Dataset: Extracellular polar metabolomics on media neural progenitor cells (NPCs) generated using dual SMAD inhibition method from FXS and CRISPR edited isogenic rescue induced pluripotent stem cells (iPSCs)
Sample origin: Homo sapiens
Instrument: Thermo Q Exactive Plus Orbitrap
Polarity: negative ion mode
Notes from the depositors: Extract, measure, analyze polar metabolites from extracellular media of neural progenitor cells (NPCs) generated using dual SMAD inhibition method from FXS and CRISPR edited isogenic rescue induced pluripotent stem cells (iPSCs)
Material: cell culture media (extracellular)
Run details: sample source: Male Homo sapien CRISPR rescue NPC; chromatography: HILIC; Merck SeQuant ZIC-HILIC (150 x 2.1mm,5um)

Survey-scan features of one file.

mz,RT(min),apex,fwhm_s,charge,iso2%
80.964,10.61,5.7e5,16,-,-
121.040,10.64,7.2e5,6,-,-
91.029,10.64,5.6e5,12,-,-
122.035,10.64,4.9e5,17,-,-
133.051,10.64,3.6e5,17,-,-
108.019,10.64,2.7e5,6,-,-
175.062,10.64,2.6e5,23,-,-
149.045,10.64,1.9e5,10,-,-
135.030,10.64,1.6e5,6,-,-
213.089,10.64,1.1e5,13,-,-
152.045,10.64,1.1e5,16,-,-
78.973,10.64,7.8e4,30,-,-
162.077,10.64,7.3e4,13,-,-
118.003,10.64,6.7e4,9,-,-
156.066,10.64,6.6e4,47,-,-
162.030,10.64,6.6e4,12,-,-
110.043,10.64,6.4e4,6,-,-
153.066,10.64,6.0e4,13,-,-
88.987,10.66,3.6e5,6,-,-
94.982,10.66,2.0e5,14,-,-
152.970,10.68,8.1e4,29,-,-
328.925,10.68,7.0e4,95,-,-
96.976,10.71,8.1e5,19,-,-
190.017,10.71,7.8e4,10,-,-
94.984,10.71,7.1e4,14,-,-
165.066,10.71,6.9e4,16,-,-
74.992,10.73,4.3e5,17,-,-
75.993,10.73,6.8e4,13,-,-
121.040,10.76,7.2e5,10,-,-
94.992,10.76,2.2e5,7,-,-
139.006,10.76,2.0e5,52,-,-
200.986,10.76,1.7e5,13,-,-
388.892,10.76,1.7e5,6,1,13
466.869,10.76,1.5e5,3,1,19
411.090,10.76,1.3e5,6,1,-
135.011,10.76,1.2e5,52,-,-
172.969,10.76,1.0e5,13,-,-
174.066,10.76,9.9e4,13,-,-
178.061,10.76,8.5e4,7,-,-
544.847,10.76,8.2e4,6,1,-
155.035,10.76,6.2e4,9,-,-
484.880,10.76,8.2e5,3,1,17
311.169,10.76,7.4e5,30,1,5
562.858,10.76,2.6e5,3,1,23
336.899,10.76,1.1e5,6,1,16
485.135,10.76,1.1e5,7,1,-
340.931,10.76,1.1e5,5,-,-
499.150,10.76,9.9e4,7,1,-
474.843,10.76,9.6e4,3,1,-
259.013,10.76,7.0e4,35,-,-
287.953,10.76,6.8e4,10,-,-
640.835,10.76,6.4e4,4,-,-
137.939,10.78,7.1e5,7,-,-
325.184,10.78,6.5e5,29,-,-
91.029,10.78,5.8e5,4,-,-
118.040,10.78,5.4e5,14,-,-
121.051,10.78,5.2e5,7,-,-
159.067,10.78,3.5e5,25,-,-
288.950,10.78,3.2e5,10,-,-
339.200,10.78,2.9e5,13,1,4
297.153,10.78,2.9e5,27,1,5
162.066,10.78,2.4e5,14,-,-
172.062,10.78,2.1e5,23,-,-
119.024,10.78,2.0e5,22,-,-
146.035,10.78,1.7e5,17,-,-
210.078,10.78,1.5e5,13,-,-
116.024,10.78,1.3e5,14,-,-
133.040,10.78,1.2e5,12,-,-
158.046,10.78,1.2e5,13,-,-
248.080,10.78,1.2e5,6,2,-
123.019,10.78,1.1e5,22,-,-
183.067,10.78,1.1e5,14,-,-
396.866,10.78,8.8e4,4,-,-
200.093,10.78,8.6e4,16,-,-
199.061,10.78,8.5e4,14,-,-
203.056,10.78,8.5e4,22,-,-
262.953,10.78,8.1e4,6,-,-
176.046,10.78,7.9e4,7,-,-
153.055,10.78,7.5e4,30,-,-
366.927,10.78,7.4e4,9,-,-
134.071,10.78,7.3e4,9,-,-
185.046,10.78,7.0e4,12,-,-
210.972,10.78,7.0e4,12,-,-
181.050,10.78,7.0e4,14,-,-
135.019,10.78,6.8e4,7,-,-
136.990,10.78,6.2e4,9,-,-
426.880,10.78,1.8e5,4,1,-
350.899,10.78,8.9e4,4,-,-
408.870,10.78,8.7e4,5,-,-
410.946,10.78,7.6e4,4,-,-
254.911,10.80,5.4e5,13,-,-
187.062,10.80,2.5e5,16,-,-
166.061,10.80,1.3e5,9,-,-
271.925,10.80,8.5e4,3,-,-
110.043,10.80,7.3e4,7,-,-
122.043,10.80,7.0e4,14,-,-
140.045,10.80,6.6e4,6,-,-
94.003,10.80,6.4e4,6,-,-
177.041,10.80,6.3e4,7,-,-
185.154,10.80,6.0e4,30,-,-
